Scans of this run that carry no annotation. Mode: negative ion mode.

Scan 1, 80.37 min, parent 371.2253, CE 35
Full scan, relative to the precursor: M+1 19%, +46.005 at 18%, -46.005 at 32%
197.1462	0.02
241.1812	0.06
257.1372	0.03
258.1098	0.02
259.0789	0.03
271.2725	0.05
287.2349	0.03
309.2603	0.02
313.3890	0.02
325.3173	0.05
327.2001	0.07
333.2156	0.03
335.2325	0.03
337.2342	0.03
343.2110	0.06
353.2590	1.00
353.8803	0.04
356.1952	0.02

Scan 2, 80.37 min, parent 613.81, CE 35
241.2132	0.19
258.9911	0.17
271.7848	0.47
431.4156	0.74
452.4177	1.00
473.4853	0.19
488.7099	0.95
490.3631	0.16
527.2911	0.27
530.2809	0.36
538.7203	0.38
546.2966	0.73
551.8967	0.16
565.6878	0.37
567.1769	0.84
568.3745	0.31
569.0853	0.38
570.6193	0.68
577.0935	0.50
595.0712	0.88
596.5138	0.67
613.8112	0.51

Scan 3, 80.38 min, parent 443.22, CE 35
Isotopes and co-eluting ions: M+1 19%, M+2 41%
155.0860	0.07
223.9300	0.05
253.2625	0.07
255.2894	0.11
297.3620	0.08
313.0983	0.15
327.3531	0.15
339.3178	0.12
344.6544	0.08
348.1983	0.25
351.1618	0.06
358.1478	0.16
367.0229	0.06
371.2214	0.32
382.3531	0.25
387.3568	0.36
389.2761	0.19
397.4396	0.09
399.2403	0.21
401.0721	0.24
407.2627	0.22
425.1917	1.00

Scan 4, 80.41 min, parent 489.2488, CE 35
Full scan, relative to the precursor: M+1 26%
157.1705	0.04
174.9636	0.11
183.0194	0.03
185.1575	0.03
256.1480	0.05
313.2588	0.09
351.2220	0.09
357.7548	0.04
369.4474	0.06
381.0166	0.05
393.9527	0.03
399.3826	0.04
417.1673	0.06
431.1359	0.04
443.2808	0.15
444.4578	0.08
445.2867	0.11
451.3799	0.05
453.7027	0.33
454.3607	1.00
469.2398	0.04
471.2300	0.51

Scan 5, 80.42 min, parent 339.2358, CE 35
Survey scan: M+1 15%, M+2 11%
170.0063	0.03
182.9278	0.23
184.0462	0.02
197.0988	0.02
241.1441	0.03
293.0292	0.03
295.2473	0.06
321.2918	1.00
322.6685	0.04
323.3770	0.17

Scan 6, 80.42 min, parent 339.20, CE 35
183.0347	0.25
184.1664	0.03
225.2525	0.02
239.2077	0.04
276.2060	0.04
295.1512	0.10
303.1607	0.03
321.2509	1.00
323.2295	0.16

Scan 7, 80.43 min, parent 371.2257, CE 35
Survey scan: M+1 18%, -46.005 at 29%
299.1892	0.03
327.3275	0.04
335.3576	0.06
353.2523	1.00
355.2614	0.03

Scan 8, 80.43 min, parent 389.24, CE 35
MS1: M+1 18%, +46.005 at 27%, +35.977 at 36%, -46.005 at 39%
127.0764	0.05
141.0634	0.04
165.0314	0.05
171.1732	0.22
191.0538	0.07
204.9958	0.06
215.2756	0.04
219.1616	0.06
315.1943	0.05
316.2587	0.05
317.3738	0.05
323.1081	0.04
325.3266	0.10
327.2881	0.05
329.3745	0.04
343.0043	0.18
345.1944	0.06
347.0305	0.09
353.2622	0.07
370.0869	0.10
371.2392	1.00
372.2307	0.16

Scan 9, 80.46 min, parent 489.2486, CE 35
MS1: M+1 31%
174.9956	0.07
283.1177	0.03
303.3109	0.02
316.2453	0.03
399.3771	0.03
403.3383	0.03
405.0050	0.06
414.1560	0.03
429.2937	0.03
443.3155	0.12
445.0053	0.06
451.6682	0.07
453.1709	0.14
454.2406	1.00
471.2619	0.22

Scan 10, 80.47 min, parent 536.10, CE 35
194.8941	0.05
224.8960	0.06
242.0376	0.04
243.8203	0.04
245.1601	0.06
255.1039	0.04
271.8701	0.05
316.0107	0.07
333.2941	0.05
369.1281	0.04
415.3356	0.04
439.3278	0.08
440.3385	0.10
445.8047	0.10
446.4587	0.04
449.1577	0.10
455.4523	0.06
490.0353	0.13
490.7747	0.04
498.1821	0.20
500.0323	1.00
518.1135	0.16

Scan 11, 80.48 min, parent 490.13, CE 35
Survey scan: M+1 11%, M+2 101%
174.9637	0.03
401.7569	0.03
444.1894	0.02
452.3282	0.02
454.2874	1.00

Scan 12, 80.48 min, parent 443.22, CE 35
227.0070	0.09
239.0200	0.10
241.2681	0.09
271.1360	0.13
275.2494	0.13
289.2141	0.09
345.2765	0.22
353.2696	0.47
383.4232	0.17
389.3912	0.09
395.0335	0.15
396.7341	0.26
397.3783	0.09
397.9973	0.20
399.1190	0.40
407.2097	1.00
408.2395	0.12
409.0586	0.18
413.4267	0.11
423.3935	0.09
424.9504	0.61
426.2236	0.13

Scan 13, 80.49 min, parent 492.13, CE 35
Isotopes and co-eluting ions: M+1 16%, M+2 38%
200.9488	0.02
309.1655	0.02
445.4292	0.04
446.2891	0.02
454.2521	0.37
455.2239	0.33
456.3195	1.00
473.8349	0.02

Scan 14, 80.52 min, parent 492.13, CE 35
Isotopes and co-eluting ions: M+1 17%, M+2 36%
327.2552	0.02
454.2624	0.36
455.2822	0.29
456.2580	1.00
473.6951	0.06
474.4887	0.04
477.3287	0.03

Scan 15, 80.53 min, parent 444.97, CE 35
242.8895	0.02
354.4081	0.02
381.0132	1.00
387.2998	0.05
398.8585	0.08
399.7169	0.02
401.0968	0.05
425.1590	0.02
427.3677	0.06

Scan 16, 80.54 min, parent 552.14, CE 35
219.7867	0.28
221.8471	0.73
314.9727	0.15
389.4499	0.22
437.3826	0.22
454.1012	0.19
455.2389	0.25
456.2271	1.00
471.1328	0.14
505.0245	0.11
506.1039	0.21
507.1089	0.17
508.2750	0.17
509.5639	0.14
514.3098	0.27
515.5529	0.25
516.2802	0.34
519.3151	0.11
525.4603	0.14
533.1417	0.10
533.8022	0.16
534.5955	0.15

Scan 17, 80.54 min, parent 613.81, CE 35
222.8205	0.41
246.1342	0.12
250.9784	0.24
271.2710	0.18
300.3301	0.12
510.3781	0.34
521.5406	0.11
529.4442	0.20
537.9284	0.21
539.3870	0.19
545.2468	0.32
549.9350	0.30
551.2650	0.11
567.2646	0.71
568.2016	0.48
570.5157	0.35
578.5016	0.35
583.3743	0.13
593.6027	0.27
595.2628	1.00
596.2789	0.68
596.9343	0.24

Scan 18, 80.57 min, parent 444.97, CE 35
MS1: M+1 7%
344.3612	0.03
354.3586	0.02
381.1057	1.00
399.3464	0.03
401.2029	0.05
408.3177	0.07
409.1877	0.02
426.2928	0.05
427.3376	0.05

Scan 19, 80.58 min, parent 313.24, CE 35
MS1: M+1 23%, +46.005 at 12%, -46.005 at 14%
133.0371	0.02
169.9741	0.03
183.1296	0.03
183.9821	0.03
185.1191	0.06
199.2336	0.03
227.1513	0.08
227.8446	0.02
241.2262	0.04
253.2088	0.11
255.0879	0.10
267.1854	0.08
268.0053	0.06
269.2159	0.36
269.9509	0.02
270.7607	0.02
272.1097	0.06
277.1471	0.10
295.1922	1.00

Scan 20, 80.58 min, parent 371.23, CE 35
229.0114	0.02
257.2736	0.02
261.1453	0.03
273.2834	0.02
277.3178	0.03
287.1785	0.03
299.0837	0.05
311.3142	0.04
325.2079	0.05
327.3435	0.03
335.0333	0.04
343.3528	0.02
353.2794	1.00
355.4327	0.08

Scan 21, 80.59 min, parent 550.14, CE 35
201.8611	0.24
205.0152	0.05
219.9460	0.99
271.9435	0.03
287.2641	0.03
313.0850	0.02
338.0729	0.03
342.2613	0.03
354.4035	0.09
419.6849	0.03
454.2922	1.00
462.5007	0.04
466.0386	0.03
479.3840	0.03
504.2145	0.12
505.5063	0.16
512.5406	0.09
513.5505	0.03
514.2005	0.64
520.4609	0.13
531.4700	0.12
532.5109	0.15

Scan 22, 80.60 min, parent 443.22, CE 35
176.9757	0.08
198.8431	0.09
213.1715	0.11
233.2336	0.08
239.2545	0.17
282.0137	0.09
294.2527	0.11
295.1577	0.11
329.2907	0.10
335.3351	0.11
353.3994	0.16
355.3149	0.16
381.2319	0.08
383.2057	0.15
386.4517	0.09
389.4649	0.15
396.8807	0.10
399.3533	0.43
401.1142	0.13
414.7909	0.15
425.0203	1.00
426.0592	0.27

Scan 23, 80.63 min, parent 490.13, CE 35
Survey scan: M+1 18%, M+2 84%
399.1523	0.03
401.3133	0.02
443.3168	0.03
445.9091	0.04
452.3857	0.03
454.1720	1.00
455.2967	0.07
472.2661	0.03

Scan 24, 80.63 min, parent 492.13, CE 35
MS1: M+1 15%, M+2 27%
445.7000	0.04
446.4089	0.04
447.6944	0.03
454.2064	0.54
455.4483	0.40
456.3324	1.00
457.2000	0.04
473.3303	0.05
474.2556	0.04

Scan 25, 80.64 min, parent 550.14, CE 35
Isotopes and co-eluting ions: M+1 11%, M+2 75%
201.8142	0.18
219.8706	0.56
277.0182	0.07
327.1809	0.05
402.9896	0.04
421.0261	0.04
454.1628	1.00
454.7800	0.05
461.3432	0.04
463.2808	0.04
486.4874	0.06
489.7469	0.06
493.3094	0.03
504.3831	0.06
512.2034	0.05
513.2967	0.08
514.1861	0.36
531.1134	0.03
532.2537	0.11
535.3242	0.07
535.9997	0.10
545.2565	0.03

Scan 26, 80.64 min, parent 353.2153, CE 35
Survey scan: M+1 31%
168.7914	0.03
259.2566	0.22
283.3092	0.02
291.0208	0.02
306.8432	0.02
307.9345	0.02
309.2764	0.09
316.1942	0.05
317.0829	0.03
318.3120	0.02
335.2207	1.00
337.2316	0.29
338.2783	0.03

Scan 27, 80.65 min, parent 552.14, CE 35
201.8395	0.06
203.9557	0.24
209.0516	0.07
219.8787	0.21
220.9698	0.10
221.8940	1.00
268.9762	0.05
332.3965	0.06
421.1534	0.07
426.2683	0.08
454.2156	0.06
455.2802	0.26
456.3276	0.77
478.1997	0.06
506.1088	0.27
514.3334	0.19
515.1980	0.12
516.3381	0.45
533.0668	0.13
534.0368	0.16
534.9739	0.14
537.1504	0.05

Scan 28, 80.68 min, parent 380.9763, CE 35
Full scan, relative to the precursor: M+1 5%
118.8663	0.32
168.9676	0.78
179.9984	0.19
231.0146	0.44
236.9542	0.21
279.9350	0.14
281.1396	0.06
290.8973	0.16
293.1545	0.19
293.9543	0.41
295.1483	0.11
311.0766	0.27
312.1027	0.26
313.2244	0.33
318.0078	0.08
321.0125	0.08
333.3252	0.06
335.1895	0.25
336.9860	0.73
345.3242	0.41
362.4328	0.17
363.1922	1.00

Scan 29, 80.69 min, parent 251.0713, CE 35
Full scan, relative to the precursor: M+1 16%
80.9933	0.09
95.0100	0.20
96.9676	0.07
99.1097	0.19
109.0195	0.07
112.9201	0.09
145.9917	0.14
161.0611	0.08
163.0105	0.09
167.1175	0.10
179.1613	0.17
195.1858	0.17
196.9479	0.13
205.1074	0.45
207.1970	0.48
209.2579	0.91
214.9825	0.99
221.0242	0.09
223.1747	1.00
224.0350	0.08
233.0581	0.54
235.2334	0.20

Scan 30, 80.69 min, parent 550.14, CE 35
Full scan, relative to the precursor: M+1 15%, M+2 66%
201.8840	0.10
219.8858	0.53
257.8441	0.05
301.9627	0.04
309.9765	0.04
345.3670	0.02
368.8618	0.02
440.8819	0.03
450.9681	0.04
454.2997	1.00
505.4689	0.03
506.1048	0.05
512.1738	0.03
514.1733	0.75
526.7948	0.03
531.4169	0.03
532.4480	0.04

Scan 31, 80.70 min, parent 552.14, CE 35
203.0330	0.05
221.8425	0.78
281.8855	0.07
291.9866	0.04
301.0428	0.05
310.2338	0.08
423.3807	0.14
431.0482	0.12
455.1857	0.08
456.3213	1.00
467.0686	0.05
468.3473	0.05
479.7311	0.05
492.5107	0.09
504.9758	0.09
506.4852	0.19
507.4235	0.20
508.9656	0.14
511.7791	0.05
514.2588	0.10
516.2132	0.33
536.0015	0.04

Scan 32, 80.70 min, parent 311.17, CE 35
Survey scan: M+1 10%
170.1551	0.03
183.0125	0.82
183.9734	0.20
197.0534	0.04
198.0701	0.03
226.9361	0.02
239.1453	0.05
248.2881	0.03
253.2117	0.07
255.3152	0.06
265.2660	0.09
267.1454	0.24
275.0634	0.04
275.7548	0.04
283.1325	0.04
293.3417	1.00

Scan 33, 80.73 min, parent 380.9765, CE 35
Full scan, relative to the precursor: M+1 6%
162.1368	0.07
168.9633	0.63
199.0252	0.08
231.1488	0.29
239.2893	0.11
277.2712	0.12
285.3100	0.15
298.9087	0.10
313.2686	0.10
321.2729	0.37
331.2011	0.09
334.1308	0.09
335.1545	0.11
336.9092	1.00
339.1065	0.23
342.1227	0.08
344.2280	0.12
350.2566	0.08
361.0458	0.22
363.1101	0.83
363.9727	0.14
365.4245	0.13

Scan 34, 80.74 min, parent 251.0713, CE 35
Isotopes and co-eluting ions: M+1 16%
82.9463	0.09
92.9403	0.11
123.9469	0.22
150.8645	0.22
165.1694	0.10
178.1687	0.05
178.7870	0.09
183.1924	0.74
195.2264	0.77
197.1115	0.09
207.1934	1.00
208.2351	0.49
209.1857	0.93
212.9811	0.07
214.9449	0.92
216.0165	0.23
222.2555	0.17
223.2028	0.52
232.0269	0.06
232.8550	0.95

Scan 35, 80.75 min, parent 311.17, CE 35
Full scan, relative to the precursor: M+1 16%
170.0191	0.02
182.9563	1.00
183.9916	0.12
210.9556	0.03
226.1596	0.03
237.1867	0.03
239.2411	0.08
247.2269	0.06
249.2009	0.19
253.1037	0.05
265.2191	0.03
267.0659	0.13
272.9290	0.02
275.0975	0.03
283.3180	0.03
293.3054	0.74

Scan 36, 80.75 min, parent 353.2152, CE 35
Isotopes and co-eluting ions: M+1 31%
152.9071	0.03
171.0653	0.03
183.1761	0.06
202.9523	0.04
249.1032	0.02
276.2947	0.03
307.1007	0.09
309.3068	0.14
335.3226	1.00
337.3297	0.26

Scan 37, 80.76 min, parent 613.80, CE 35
270.1276	0.21
283.9747	0.13
315.2487	0.29
369.1542	0.18
422.2838	0.10
485.4919	0.09
512.3362	0.21
518.3574	0.18
523.8243	0.21
524.5433	0.32
525.5714	0.18
531.3443	0.15
545.1377	0.18
556.1174	0.10
567.1155	0.57
567.9903	1.00
569.0944	0.47
569.9114	0.08
577.2088	0.22
578.4634	0.09
595.0858	0.95
595.7392	0.23

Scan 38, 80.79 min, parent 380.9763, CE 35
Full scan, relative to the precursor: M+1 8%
118.9606	0.34
157.1685	0.09
168.8407	0.13
182.7962	0.12
183.9170	0.11
231.0168	0.18
232.0975	0.13
263.7063	0.08
297.2326	0.20
320.9016	0.30
337.1875	0.38
337.7955	0.08
339.2142	0.07
343.1294	0.06
345.1436	0.11
350.3345	0.16
351.0586	0.13
358.1974	0.13
361.3949	0.08
362.1191	0.54
363.3441	1.00
366.2172	0.10

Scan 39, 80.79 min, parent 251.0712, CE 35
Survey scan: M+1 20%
98.9649	0.07
104.0974	0.05
106.8779	0.06
132.1109	0.12
138.9762	0.06
160.8203	0.04
162.9570	0.06
166.7904	0.07
169.1545	0.17
183.0660	0.13
188.8929	0.10
192.0985	0.30
207.2544	0.56
208.2311	0.29
209.2130	0.77
213.1360	0.19
214.9712	1.00
222.0813	0.20
223.0345	0.70
224.1696	0.13
233.0409	0.34
236.0043	0.03

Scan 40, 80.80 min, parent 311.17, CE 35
125.0662	0.02
141.0395	0.02
170.0280	0.03
171.1016	0.03
182.9509	0.74
184.0397	0.28
197.1053	0.07
198.0177	0.08
226.0907	0.04
239.0296	0.04
241.2418	0.03
243.0638	0.03
247.2414	0.10
249.3013	0.17
264.9731	0.03
269.1802	0.13
275.1864	0.05
293.2692	1.00

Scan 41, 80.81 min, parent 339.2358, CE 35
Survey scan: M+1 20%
183.0511	0.21
184.1038	0.02
245.0938	0.03
268.8267	0.02
275.3027	0.03
277.3022	0.03
295.2811	0.06
321.2399	1.00
323.3482	0.14

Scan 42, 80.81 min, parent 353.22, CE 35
196.0729	0.03
259.1855	0.14
272.9333	0.03
309.2067	0.07
318.3294	0.02
335.2350	1.00
336.1465	0.08
337.2794	0.16

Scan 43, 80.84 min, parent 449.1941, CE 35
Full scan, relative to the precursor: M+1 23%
153.0319	0.04
174.0884	0.03
221.2092	1.00
227.0515	0.04
245.2943	0.02
282.9959	0.03
301.3508	0.03
351.3211	0.03
391.2595	0.03
403.1833	0.15
411.4401	0.07
413.3796	0.10
431.2416	0.05

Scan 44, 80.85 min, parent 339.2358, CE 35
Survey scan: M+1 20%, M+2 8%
170.0400	0.03
183.0229	0.21
183.9565	0.07
184.9633	0.04
198.1847	0.04
212.0319	0.02
271.1178	0.03
275.3155	0.05
293.0319	0.03
295.3156	0.07
303.1968	0.03
321.3077	1.00
323.3834	0.22

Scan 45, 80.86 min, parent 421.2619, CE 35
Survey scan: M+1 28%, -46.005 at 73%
159.1281	0.08
187.0084	0.05
211.0230	0.08
258.8423	0.05
289.0844	0.08
291.2834	0.09
302.9435	0.12
319.9593	0.06
325.3682	0.18
329.3277	0.05
333.0572	0.05
335.2389	0.11
335.9850	0.05
339.3203	0.17
341.4025	0.16
357.2618	1.00
359.3552	0.15
361.1335	0.13
374.2668	0.16
375.1872	0.05
377.3927	0.29
403.2055	0.92

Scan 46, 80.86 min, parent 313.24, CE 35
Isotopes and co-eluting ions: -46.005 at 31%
116.9685	0.02
169.0406	0.03
183.0034	0.03
184.8459	0.07
197.0943	0.08
213.2242	0.02
225.0924	0.02
228.9973	0.06
239.2935	0.02
241.0535	0.05
245.0929	0.03
247.7456	0.03
253.2158	0.10
267.2440	0.17
269.1902	0.27
269.8661	0.06
277.1530	0.07
283.2234	0.03
295.3336	1.00
296.0172	0.02
297.2466	0.06

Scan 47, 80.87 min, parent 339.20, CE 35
182.9879	0.29
197.0961	0.05
226.1673	0.02
293.0972	0.02
295.1804	0.04
303.2774	0.03
311.3439	0.02
321.2554	1.00
322.0558	0.03
323.3417	0.21

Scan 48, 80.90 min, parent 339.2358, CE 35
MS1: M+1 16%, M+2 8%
129.0197	0.03
182.9984	0.34
184.0571	0.04
196.9844	0.03
212.0374	0.03
277.2950	0.04
279.2021	0.02
285.1334	0.02
295.1950	0.05
321.2781	1.00
321.9514	0.05
323.3488	0.13

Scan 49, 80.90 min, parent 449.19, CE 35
152.9776	0.16
177.1676	0.03
221.1518	1.00
226.9911	0.09
244.9414	0.07
318.1272	0.03
356.4010	0.06
389.0567	0.03
403.1350	0.05
404.4776	0.03
405.1330	0.10
407.2252	0.02
411.2545	0.02
413.0637	0.14
421.2714	0.03
428.9592	0.02
429.9330	0.03
431.0219	0.10
432.2342	0.02

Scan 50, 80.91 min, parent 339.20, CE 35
170.9835	0.02
183.0354	0.31
268.1401	0.03
293.1765	0.04
295.2422	0.09
311.1359	0.02
321.2228	1.00
323.3261	0.19

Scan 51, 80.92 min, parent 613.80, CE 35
206.0430	0.14
281.8803	0.09
355.1547	0.46
365.3525	0.43
371.6533	0.12
383.4683	0.22
487.3545	0.33
512.4581	0.11
516.2963	0.20
522.1562	0.12
525.3829	1.00
528.1058	0.31
540.4238	0.15
542.0626	0.21
556.0986	0.11
559.3044	0.27
567.7462	0.62
577.1526	0.21
578.4999	0.19
579.2946	0.21
590.0977	0.11
595.3993	0.16

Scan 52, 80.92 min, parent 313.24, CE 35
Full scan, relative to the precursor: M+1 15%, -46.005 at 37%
111.0993	0.04
154.9259	0.08
169.1477	0.08
184.1988	0.03
197.2282	0.04
199.1971	0.14
239.1859	0.04
240.3017	0.05
241.2527	0.05
249.2481	0.09
253.2829	0.09
255.1171	0.03
264.9434	0.04
267.2524	0.74
269.2160	0.85
271.2006	0.05
274.9685	0.05
277.2013	0.04
285.2646	0.08
293.0438	0.18
295.1772	1.00
297.3704	0.21

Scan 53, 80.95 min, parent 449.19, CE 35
153.0653	0.07
221.1841	1.00
227.0118	0.08
245.2582	0.02
388.9724	0.03
402.9857	0.06
404.1111	0.02
413.4035	0.02
417.3675	0.02
431.0664	0.07

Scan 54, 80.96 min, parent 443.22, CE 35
130.9397	0.10
155.0937	0.20
181.1951	0.17
199.0531	0.14
201.1478	0.13
241.1532	0.13
279.0967	0.26
313.3804	0.21
335.0118	0.38
341.0273	0.18
345.2290	0.18
353.3883	0.48
381.2318	0.16
388.6573	0.09
389.3610	0.54
397.2971	0.31
399.2918	1.00
408.2325	0.11
416.0680	0.09
424.9895	0.57
425.9980	0.74
429.0075	0.15

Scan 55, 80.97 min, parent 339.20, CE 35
170.1830	0.02
183.0537	0.19
184.1117	0.04
196.9560	0.02
211.1221	0.02
275.2961	0.02
295.2248	0.09
321.2226	1.00
323.2348	0.26

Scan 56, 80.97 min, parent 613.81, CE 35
243.8129	0.10
293.0403	0.09
370.2859	0.24
419.4469	0.04
443.1979	0.06
484.2245	0.23
513.5790	0.05
522.8945	0.08
539.3556	0.07
545.1777	0.13
554.2985	0.05
554.9727	0.22
566.5480	0.21
567.3732	1.00
568.3010	0.26
570.1367	0.04
572.5616	0.12
576.7271	0.12
577.6400	0.57
578.6472	0.12
595.5518	0.12
596.4642	0.11

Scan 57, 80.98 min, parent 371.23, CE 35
271.3377	0.02
325.2390	0.02
327.2276	0.07
328.0519	0.02
333.1100	0.02
334.9056	0.04
335.6694	0.07
343.1634	0.06
353.2654	1.00
355.4258	0.05

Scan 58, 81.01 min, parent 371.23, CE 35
259.2609	0.03
268.8199	0.02
287.2752	0.02
303.1026	0.04
325.1207	0.04
327.2781	0.09
335.3376	0.07
337.4197	0.02
339.3069	0.02
353.2989	1.00
355.4327	0.05

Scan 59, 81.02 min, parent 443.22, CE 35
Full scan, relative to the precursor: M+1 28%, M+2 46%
130.9791	0.06
183.1570	0.13
192.9227	0.06
273.1474	0.07
292.8476	0.08
301.2258	0.24
321.3629	0.06
337.3250	0.16
339.1387	0.14
350.0718	0.08
355.3627	0.24
367.2332	0.14
381.4130	0.16
387.3942	0.35
389.3622	0.17
397.1951	0.31
399.2004	0.64
407.1881	0.33
408.0953	0.35
413.0398	0.09
425.1783	1.00
426.2174	0.14

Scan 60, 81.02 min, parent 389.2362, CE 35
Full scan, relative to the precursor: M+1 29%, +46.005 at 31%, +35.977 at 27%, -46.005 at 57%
145.1772	0.06
162.0125	0.08
171.1945	0.44
172.9209	0.09
187.2160	0.12
190.9209	0.14
205.0561	0.29
244.0562	0.06
253.2764	0.06
263.0329	0.15
292.9249	0.13
310.0102	0.07
314.9973	0.09
321.0111	0.11
337.2481	0.06
343.2943	0.15
345.2964	0.15
351.3395	0.06
353.4232	0.46
360.9085	0.06
371.4065	1.00
372.4460	0.51

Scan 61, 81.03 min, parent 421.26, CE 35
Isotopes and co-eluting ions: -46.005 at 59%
153.0183	0.07
207.2365	0.04
235.0711	0.06
237.1995	0.04
266.1313	0.04
298.2432	0.04
312.8737	0.16
314.8736	0.31
325.2071	0.27
331.1625	0.04
339.2765	0.10
341.2671	0.13
343.2105	0.06
353.2357	0.08
357.3383	0.45
365.2375	0.12
375.0761	0.53
377.6675	0.13
379.9232	0.04
385.2829	0.18
403.3483	1.00
406.1975	0.05

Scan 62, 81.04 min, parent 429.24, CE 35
183.1576	0.07
184.9490	0.14
186.9851	0.07
213.0416	0.09
257.3088	0.07
268.0795	0.09
296.2457	0.09
307.0177	0.09
327.2963	0.09
339.2240	0.09
341.4242	0.65
344.9217	0.10
365.0504	0.13
374.6993	0.23
384.0616	0.27
386.3073	0.08
387.3580	0.13
393.1195	0.14
401.2911	0.12
411.2063	1.00
412.8283	0.15
420.2238	0.12

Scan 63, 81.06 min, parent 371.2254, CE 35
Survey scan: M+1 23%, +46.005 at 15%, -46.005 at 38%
198.9372	0.03
269.9215	0.03
273.2478	0.03
285.1494	0.04
313.1940	0.03
327.2289	0.09
353.2247	1.00
353.9616	0.04
355.2713	0.04
364.8243	0.02

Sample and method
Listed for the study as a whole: food metagenome, blank sample
MS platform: LTQ-FT (Thermo Fisher Scientific)
Run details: organism: food metagenome; food: Yogurt
Dataset: Untargeted metabolome analysis of foods using LC-MS (1)
